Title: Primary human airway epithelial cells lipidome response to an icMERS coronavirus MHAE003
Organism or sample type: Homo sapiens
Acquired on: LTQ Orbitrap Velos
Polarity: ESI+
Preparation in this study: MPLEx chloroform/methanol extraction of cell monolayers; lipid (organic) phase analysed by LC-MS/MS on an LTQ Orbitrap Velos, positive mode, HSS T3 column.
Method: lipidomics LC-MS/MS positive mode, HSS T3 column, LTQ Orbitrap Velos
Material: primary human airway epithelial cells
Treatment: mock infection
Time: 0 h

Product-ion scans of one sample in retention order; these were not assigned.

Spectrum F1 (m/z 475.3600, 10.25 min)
{"data": [[100.1119, 722], [140.1428, 21], [362.2650, 25], [376.2586, 999]]}

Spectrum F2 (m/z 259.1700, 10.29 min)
{"data": [[109.0689, 42], [135.0672, 95], [137.0682, 155], [149.0627, 248], [161.0609, 36], [162.0663, 42], [163.1657, 67], [171.1384, 29], [173.1528, 46], [175.0709, 238], [177.0705, 26], [185.1400, 64], [187.1384, 88], [189.0999, 999], [189.9510, 36], [199.1988, 75], [201.1155, 654], [201.9013, 59], [203.1109, 528], [212.2139, 42], [213.2408, 52], [215.1657, 269], [217.1368, 423], [229.2444, 34], [231.1595, 384], [240.3043, 88], [241.1600, 814], [242.1311, 70]]}

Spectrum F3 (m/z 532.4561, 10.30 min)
{"data": [[140.1431, 67], [156.1380, 112], [157.1333, 106], [281.1949, 18], [376.2591, 7], [377.2609, 11], [378.3333, 26], [393.3205, 73], [419.3358, 20], [420.3314, 49], [532.4564, 999]]}

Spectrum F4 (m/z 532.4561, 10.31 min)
{"data": [[140.1762, 59], [156.1394, 92], [157.1446, 135], [281.2116, 142], [307.3237, 26], [376.3467, 141], [377.3432, 251], [378.3585, 117], [393.3624, 587], [394.3009, 22], [419.4497, 116], [420.4328, 999], [459.4538, 23], [474.3905, 30], [514.4323, 90], [515.5148, 49], [517.4607, 22]]}

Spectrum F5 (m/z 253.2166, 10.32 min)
{"data": [[113.0847, 39], [123.0683, 59], [125.0894, 52], [137.1647, 36], [138.1732, 126], [139.1395, 61], [140.1449, 28], [151.1578, 41], [153.1256, 67], [154.1558, 37], [165.1528, 41], [178.2120, 50], [179.0860, 66], [180.1458, 88], [181.1353, 171], [183.1045, 35], [189.0907, 28], [193.0926, 58], [195.0552, 127], [196.1348, 205], [197.0777, 61], [207.2524, 106], [211.0800, 44], [217.1602, 210], [221.1628, 27], [225.2474, 52], [235.1844, 999], [236.2349, 104]]}

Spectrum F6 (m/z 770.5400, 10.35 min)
{"data": [[287.1765, 150], [301.1027, 279], [321.2393, 124], [385.3683, 162], [386.2861, 226], [387.2755, 109], [395.4735, 89], [467.4241, 135], [468.4640, 308], [469.3936, 292], [473.3180, 151], [487.3333, 999], [493.3179, 97], [507.3773, 333], [586.5758, 139], [587.5135, 301], [629.6584, 162], [631.6152, 117], [685.7078, 89], [693.4573, 480], [709.8179, 127], [710.6265, 91], [734.4093, 118], [735.4340, 133], [738.6223, 206], [752.0237, 149], [752.6774, 330], [753.6023, 296]]}

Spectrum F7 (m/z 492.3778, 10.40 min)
{"data": [[102.1275, 13], [140.1066, 67], [226.1291, 70], [338.2541, 128], [339.2570, 34], [380.2520, 661], [381.2568, 403], [492.3768, 999]]}

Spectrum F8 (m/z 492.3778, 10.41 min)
{"data": [[102.1018, 67], [226.1648, 26], [338.3214, 99], [339.2735, 23], [377.3398, 38], [379.6987, 38], [380.3210, 999], [381.2808, 566], [381.8894, 31], [392.3215, 139], [393.2964, 35], [475.3599, 47]]}

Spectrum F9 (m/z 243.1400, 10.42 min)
{"data": [[93.0698, 21], [105.0333, 24], [107.0490, 24], [121.0645, 19], [121.1010, 23], [135.0802, 61], [145.0644, 55], [149.0592, 43], [149.0952, 22], [159.0801, 111], [159.1168, 23], [173.0956, 93], [173.1318, 19], [187.1112, 264], [197.0958, 28], [200.1187, 16], [201.0901, 23], [201.1267, 112], [215.1052, 87], [215.1425, 795], [225.1265, 51], [243.1372, 999]]}

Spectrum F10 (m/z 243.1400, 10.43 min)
{"data": [[85.1098, 252], [98.8952, 81], [107.1026, 61], [113.1550, 92], [122.0884, 53], [135.1135, 149], [135.9378, 53], [139.1807, 71], [140.1468, 49], [156.9160, 75], [159.1501, 260], [161.1021, 55], [164.9803, 185], [172.1447, 49], [173.2061, 393], [173.8928, 137], [184.1504, 96], [187.2215, 864], [188.1276, 95], [198.8037, 118], [200.2168, 188], [201.2487, 999], [202.2218, 96], [210.2050, 60], [216.2339, 362]]}

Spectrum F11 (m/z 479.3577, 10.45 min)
{"data": [[94.0994, 25], [97.1293, 28], [102.1276, 673], [103.1309, 317], [122.8753, 26], [147.9607, 27], [151.1867, 35], [156.1107, 32], [189.9654, 30], [215.1410, 42], [262.9156, 29], [277.6971, 30], [308.1962, 679], [316.1568, 32], [374.2437, 358], [392.2535, 999], [423.1315, 53]]}

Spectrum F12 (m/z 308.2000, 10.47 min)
{"data": [[102.0912, 40], [140.1428, 18], [207.1121, 526], [224.1386, 327], [225.1227, 17], [270.7213, 13], [290.1860, 37], [291.1697, 24], [308.1962, 999]]}

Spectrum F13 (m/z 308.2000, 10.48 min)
{"data": [[207.1213, 999], [207.9778, 21], [224.1180, 498], [225.0963, 118], [270.8765, 47], [290.2241, 130], [291.2106, 126]]}

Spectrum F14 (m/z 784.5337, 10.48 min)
{"data": [[199.0996, 205], [301.2249, 73], [392.3828, 486], [393.3445, 338], [394.3069, 108], [409.3091, 116], [524.5682, 75], [540.3501, 82], [577.6700, 266], [599.7657, 75], [663.4886, 84], [671.6720, 88], [686.6414, 89], [690.7059, 79], [697.6736, 289], [699.6132, 133], [702.8215, 120], [707.5266, 138], [724.4873, 100], [725.4072, 92], [738.7754, 101], [748.6462, 129], [749.4761, 249], [752.5979, 218], [754.2181, 87], [756.7957, 143], [766.6182, 627], [767.5853, 999]]}

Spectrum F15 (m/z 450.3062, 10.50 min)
{"data": [[140.1836, 41], [251.2610, 25], [253.1976, 34], [279.2991, 80], [319.2284, 94], [324.3867, 25], [333.2902, 53], [335.3105, 35], [339.3912, 52], [349.4022, 33], [351.3336, 34], [373.2443, 24], [376.3311, 133], [377.3182, 180], [378.4099, 59], [379.3003, 25], [391.2763, 292], [392.3064, 775], [393.3079, 999], [394.3451, 42], [395.0987, 31], [405.3347, 29], [414.8131, 27], [415.4607, 51], [419.3668, 61], [432.3836, 84], [433.3004, 316], [434.4410, 38]]}

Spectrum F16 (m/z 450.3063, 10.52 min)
{"data": [[91.8904, 37], [95.0247, 40], [108.9231, 37], [123.9029, 37], [139.0980, 39], [150.9161, 45], [245.1373, 40], [274.8911, 40], [308.1964, 552], [332.1218, 36], [374.2433, 363], [379.6937, 38], [381.0584, 42], [392.2530, 999], [408.3801, 40], [444.6696, 38], [450.3054, 58]]}

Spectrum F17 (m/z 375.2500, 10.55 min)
{"data": [[209.1287, 43], [290.1867, 39], [292.2024, 49], [293.1864, 123], [302.1869, 142], [318.1818, 33], [358.2497, 53], [375.2474, 999]]}

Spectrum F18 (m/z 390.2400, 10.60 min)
{"data": [[223.0913, 41], [288.1782, 29], [289.1584, 60], [306.1928, 999], [307.1541, 171], [362.2698, 55], [372.2834, 125]]}

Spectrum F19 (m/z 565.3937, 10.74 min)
{"data": [[156.1161, 141], [174.1344, 287], [392.3234, 999], [393.2497, 31], [547.4613, 554]]}

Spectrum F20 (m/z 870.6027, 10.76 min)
{"data": [[219.2701, 56], [314.0667, 62], [323.1626, 163], [349.3268, 59], [464.3494, 52], [484.5915, 64], [514.3958, 52], [582.4825, 91], [587.5786, 57], [626.6155, 54], [642.6396, 56], [685.7173, 999], [704.7107, 59], [712.5409, 58], [731.7747, 103], [747.4979, 86], [759.1067, 53], [785.5923, 174], [795.7383, 90], [803.6949, 574], [810.7968, 133], [821.7461, 57], [829.2545, 68], [834.5604, 73], [835.5563, 75], [850.7104, 67], [852.7109, 296], [853.7511, 121]]}

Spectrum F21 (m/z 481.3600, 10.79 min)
{"data": [[369.3294, 23], [392.3377, 211], [393.3289, 999], [394.3176, 705], [421.1690, 37], [462.4956, 49], [463.4086, 111], [481.3666, 55]]}

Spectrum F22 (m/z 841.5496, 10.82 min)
{"data": [[421.3930, 175], [449.3089, 231], [450.3925, 717], [483.3291, 136], [577.3278, 148], [583.3966, 136], [613.5249, 158], [615.3035, 304], [655.8099, 155], [656.7949, 999], [672.9031, 135], [682.3933, 146], [687.5841, 136], [701.7632, 145], [711.3400, 171], [729.7496, 172], [743.8645, 170], [753.5194, 187], [755.9114, 151], [782.1975, 146], [797.8093, 193], [800.9799, 178], [806.6726, 368], [809.5201, 331], [823.6074, 525], [824.6593, 898], [833.1608, 139], [841.5532, 551]]}

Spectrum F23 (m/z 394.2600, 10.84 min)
{"data": [[207.1117, 33], [208.1155, 34], [281.1942, 26], [308.1961, 175], [309.1993, 525], [310.2020, 999], [374.2429, 48], [375.2429, 29], [376.2490, 566], [394.2601, 364]]}

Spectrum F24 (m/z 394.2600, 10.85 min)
{"data": [[308.2483, 37], [309.2545, 130], [310.2515, 79], [374.3409, 52], [375.3057, 999], [376.3004, 786], [377.1093, 48]]}

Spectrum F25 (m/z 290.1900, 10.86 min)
{"data": [[140.1465, 81], [149.0533, 98], [167.1164, 106], [168.0831, 104], [171.1068, 165], [189.1441, 65], [191.1460, 45], [201.1660, 34], [203.2078, 78], [204.1303, 53], [205.0967, 92], [206.1174, 50], [207.1645, 256], [215.1869, 54], [219.1970, 56], [227.1546, 63], [230.2650, 63], [231.1704, 70], [234.1216, 999], [243.2186, 49], [245.2520, 70], [246.2859, 51], [248.2229, 56], [261.2729, 110], [262.2301, 103], [271.2219, 313], [272.2012, 652], [273.1377, 392]]}

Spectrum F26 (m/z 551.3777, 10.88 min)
{"data": [[142.1175, 66], [160.1039, 139], [392.3069, 999], [533.4179, 376]]}

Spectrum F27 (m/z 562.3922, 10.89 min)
{"data": [[170.1890, 111], [171.1627, 999], [392.3109, 403], [393.2779, 115], [533.5948, 30], [544.4589, 21]]}

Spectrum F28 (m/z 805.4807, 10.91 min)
{"data": [[106.9559, 26], [107.0697, 31], [118.9476, 30], [141.1105, 31], [199.1675, 120], [200.1727, 76], [221.8665, 31], [221.8809, 34], [281.9649, 30], [285.1968, 27], [348.8863, 29], [414.2352, 999], [439.4420, 36], [468.0634, 38], [484.2505, 36], [625.8326, 34], [665.8852, 33], [736.9448, 33], [805.4751, 228]]}

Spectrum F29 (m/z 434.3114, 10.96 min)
{"data": [[140.1273, 73], [149.1879, 42], [165.1639, 140], [166.1124, 102], [295.2693, 44], [303.3178, 34], [319.3732, 54], [322.3686, 131], [332.3531, 111], [333.3792, 45], [350.2924, 999], [363.3131, 31], [371.4117, 42], [374.4164, 304], [375.2027, 53], [376.3215, 429], [377.3078, 89], [378.3112, 75], [392.3610, 393], [393.3686, 36], [398.4162, 103], [399.2966, 70], [402.3693, 101], [415.3947, 85], [416.3368, 753], [417.3135, 488], [419.1784, 43], [425.8168, 409]]}

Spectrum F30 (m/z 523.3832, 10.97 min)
{"data": [[132.0670, 999], [293.1956, 34], [321.2002, 33], [337.3568, 48], [377.3582, 42], [383.3813, 49], [391.3289, 39], [392.3526, 207], [393.2643, 80], [394.3429, 64], [395.3715, 37], [405.3173, 37], [407.2730, 35], [410.3991, 155], [411.2824, 169], [421.3337, 46], [435.4345, 49], [436.3934, 40], [447.4544, 54], [449.3307, 193], [463.3481, 141], [464.3457, 35], [465.3656, 194], [477.4265, 49], [487.3582, 46], [491.2557, 103], [505.3174, 500], [506.3854, 102]]}

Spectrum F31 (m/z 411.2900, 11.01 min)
{"data": [[137.0577, 57], [149.0885, 56], [181.0888, 56], [233.1834, 150], [239.1914, 54], [255.3091, 56], [267.2836, 72], [271.2631, 52], [279.2092, 60], [283.3181, 63], [289.3036, 53], [293.2433, 56], [295.2547, 91], [309.2519, 99], [311.2298, 55], [323.3559, 75], [337.3403, 158], [351.3552, 197], [353.2734, 135], [355.2693, 67], [365.3510, 93], [375.2878, 142], [379.2391, 96], [392.3931, 213], [393.3107, 999], [394.3306, 176], [395.4557, 63], [402.4457, 187]]}

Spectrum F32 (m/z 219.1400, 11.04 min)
{"data": [[107.1318, 113], [113.1317, 23], [121.1111, 70], [125.1208, 27], [135.1106, 361], [137.1110, 35], [145.1880, 49], [147.0396, 44], [149.1801, 480], [151.1623, 24], [159.0790, 108], [163.2109, 309], [173.1592, 72], [175.1882, 123], [177.1427, 249], [177.9652, 48], [191.1134, 185], [192.1462, 36], [200.2328, 30], [201.1716, 999], [202.1685, 38]]}

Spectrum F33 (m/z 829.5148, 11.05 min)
{"data": [[227.2497, 300], [395.2208, 160], [463.3353, 292], [537.4728, 223], [583.4786, 150], [644.5887, 281], [690.6547, 390], [713.3628, 211], [716.6224, 651], [717.6660, 627], [730.9254, 175], [741.5747, 366], [742.6719, 357], [747.4884, 215], [750.1876, 191], [755.5693, 199], [756.4902, 151], [769.5409, 382], [771.0400, 191], [771.6852, 210], [784.9127, 220], [790.3856, 148], [794.4163, 158], [797.6593, 513], [811.4883, 732], [812.5321, 999], [813.2335, 199], [821.2511, 324]]}

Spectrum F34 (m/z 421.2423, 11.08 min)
{"data": [[319.1868, 999], [320.2155, 30], [337.1899, 180], [363.3155, 22], [375.3112, 93], [376.2629, 798], [376.8901, 64], [403.2995, 128], [404.3170, 51]]}

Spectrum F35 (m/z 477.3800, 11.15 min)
{"data": [[102.0845, 940], [203.1625, 99], [250.2294, 54], [337.2788, 48], [364.3046, 178], [365.3367, 114], [376.3008, 390], [377.2993, 228], [378.2706, 71], [390.3020, 113], [392.3886, 150], [393.3575, 80], [401.3094, 61], [403.3340, 77], [417.2310, 154], [418.3312, 124], [419.3577, 390], [420.3511, 57], [421.1474, 357], [432.3316, 52], [433.3156, 78], [441.3338, 82], [445.3043, 89], [448.4450, 127], [449.4374, 113], [458.3350, 98], [459.3685, 999], [460.3382, 469]]}

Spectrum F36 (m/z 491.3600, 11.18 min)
{"data": [[100.1119, 477], [116.1067, 36], [308.1963, 270], [374.2429, 218], [379.2676, 27], [392.2534, 999]]}

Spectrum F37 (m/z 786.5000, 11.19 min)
{"data": [[184.0391, 77], [227.1948, 124], [281.2608, 117], [282.2812, 100], [375.3301, 86], [376.3605, 61], [392.2244, 172], [393.2855, 727], [394.3322, 999], [395.3138, 611], [601.7509, 393], [647.5854, 82], [674.0010, 98], [674.6693, 129], [699.5800, 95], [701.5172, 161], [719.6261, 136], [724.7167, 70], [728.6329, 82], [733.5428, 56], [754.5659, 101], [755.6257, 161], [768.0375, 104], [768.9750, 549], [769.6843, 418], [777.5974, 436], [778.2426, 86], [778.8921, 57]]}

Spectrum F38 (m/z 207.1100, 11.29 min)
{"data": [[57.0465, 999], [84.9839, 67], [95.0826, 28], [109.1003, 70], [111.1447, 24], [123.0002, 179], [124.0152, 255], [135.0973, 27], [137.0925, 71], [149.1417, 42], [151.0623, 190], [161.2011, 31], [165.1827, 38], [179.1070, 40], [189.1172, 124]]}

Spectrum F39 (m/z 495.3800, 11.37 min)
{"data": [[102.1176, 438], [103.1282, 352], [104.0735, 100], [299.3433, 75], [307.3358, 111], [363.4014, 66], [376.3926, 87], [382.3239, 148], [383.3557, 103], [392.3385, 616], [393.4103, 719], [394.3446, 999], [395.2878, 82], [396.4235, 67], [407.4099, 66], [419.2503, 114], [421.3686, 149], [435.3859, 675], [437.3702, 678], [439.2842, 177], [449.3195, 73], [451.3675, 111], [459.3940, 85], [463.4754, 120], [476.4692, 149], [477.4236, 868], [478.4581, 320], [486.9818, 96]]}

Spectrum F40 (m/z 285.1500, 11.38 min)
{"data": [[135.0974, 118], [149.1376, 53], [163.1104, 589], [175.2013, 44], [183.1104, 62], [187.2051, 41], [197.1604, 61], [201.1443, 64], [211.2188, 77], [215.1413, 49], [225.2362, 127], [227.2290, 86], [229.1394, 194], [234.2548, 61], [235.2065, 47], [239.1645, 81], [241.2587, 51], [242.2318, 38], [243.1935, 148], [249.2336, 78], [252.2372, 49], [253.2708, 94], [255.2299, 41], [257.1927, 205], [258.2149, 65], [266.2826, 237], [267.2477, 999], [268.1431, 107]]}

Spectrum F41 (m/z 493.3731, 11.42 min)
{"data": [[102.1135, 507], [374.3208, 20], [377.4031, 24], [380.3699, 41], [381.4167, 33], [392.2919, 999], [393.2954, 159], [394.3047, 125], [417.2263, 47], [435.4913, 58], [475.4952, 92], [476.3102, 160], [484.6730, 37]]}

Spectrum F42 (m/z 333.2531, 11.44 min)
{"data": [[123.1003, 50], [149.1554, 77], [163.1749, 42], [177.2084, 40], [179.1299, 36], [189.1592, 38], [193.2084, 47], [195.1247, 35], [205.1826, 64], [211.0988, 117], [221.2287, 55], [231.2180, 36], [233.2553, 34], [245.2084, 43], [257.2373, 38], [259.2202, 64], [261.1714, 40], [273.1891, 42], [275.2674, 90], [277.2596, 149], [287.2612, 139], [289.2855, 32], [291.2846, 39], [297.2441, 88], [301.2282, 37], [305.3379, 46], [315.2674, 999], [316.3099, 40]]}

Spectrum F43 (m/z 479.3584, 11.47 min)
{"data": [[102.1277, 174], [102.9121, 30], [103.1308, 66], [103.8824, 30], [143.0837, 37], [178.8836, 34], [213.1455, 121], [221.1009, 32], [227.8868, 34], [308.1971, 467], [325.2699, 184], [367.2681, 999], [374.2425, 315], [392.2533, 793], [410.8209, 32], [417.3276, 36], [451.1154, 32]]}

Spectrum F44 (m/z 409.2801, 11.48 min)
{"data": [[96.1104, 53], [140.1640, 54], [149.1293, 38], [185.1684, 37], [243.1649, 35], [253.1313, 46], [255.2203, 97], [261.2643, 37], [287.0771, 95], [293.1193, 104], [309.2676, 43], [310.2175, 162], [311.2662, 512], [321.2472, 36], [336.2655, 248], [339.2140, 35], [347.3832, 33], [349.3130, 115], [351.2930, 67], [353.2646, 79], [363.2325, 98], [373.3376, 100], [376.1818, 34], [377.2903, 65], [380.3543, 45], [381.3674, 78], [391.2332, 999], [392.3257, 624]]}

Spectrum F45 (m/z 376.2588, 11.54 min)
{"data": [[209.1147, 78], [210.2325, 25], [260.2182, 60], [274.2043, 87], [275.1838, 79], [291.3235, 45], [293.1823, 999], [293.9647, 29], [302.2742, 324], [319.2065, 32], [332.3077, 50], [334.2360, 49], [358.2491, 752], [359.3436, 60]]}

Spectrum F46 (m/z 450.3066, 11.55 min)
{"data": [[338.2773, 20], [362.3936, 139], [363.3125, 87], [376.4073, 97], [377.3716, 35], [391.3541, 26], [392.2981, 999], [394.4301, 36], [415.3091, 22], [418.3879, 26], [431.4273, 23], [432.3500, 165], [433.3016, 55]]}

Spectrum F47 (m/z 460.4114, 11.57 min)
{"data": [[140.1432, 277], [209.1507, 17], [235.1664, 10], [321.2757, 116], [347.2917, 55], [348.2866, 230], [460.4115, 999]]}

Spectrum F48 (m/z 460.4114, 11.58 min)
{"data": [[140.0906, 109], [321.3199, 314], [347.3421, 73], [348.3092, 999], [348.9734, 57], [404.2673, 22], [442.3487, 26]]}

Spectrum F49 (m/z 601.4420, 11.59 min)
{"data": [[138.0837, 294], [153.0941, 40], [210.1562, 999], [392.3226, 29], [460.4371, 43], [461.4857, 143], [462.4212, 32], [487.4862, 88], [488.5026, 234], [489.4648, 71], [583.3320, 40]]}

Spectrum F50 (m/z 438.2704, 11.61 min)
{"data": [[96.0805, 444], [137.9484, 103], [146.0287, 101], [220.0972, 132], [267.8000, 126], [291.1933, 679], [308.1953, 234], [309.1991, 560], [319.1719, 173], [337.1854, 349], [338.2325, 233], [359.1208, 98], [367.4390, 105], [375.2477, 778], [391.9956, 122], [393.2576, 999]]}

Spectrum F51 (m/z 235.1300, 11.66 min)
{"data": [[112.9754, 374], [118.1450, 24], [121.1441, 21], [123.0286, 30], [135.0556, 999], [138.1837, 28], [147.1090, 20], [149.1083, 56], [151.0803, 45], [161.1696, 41], [163.1620, 42], [164.1977, 20], [165.1214, 54], [167.0600, 103], [175.1136, 271], [177.1522, 35], [178.1409, 50], [179.1938, 65], [189.1418, 86], [191.1758, 36], [193.1931, 38], [198.1783, 82], [199.1807, 45], [217.1751, 559]]}
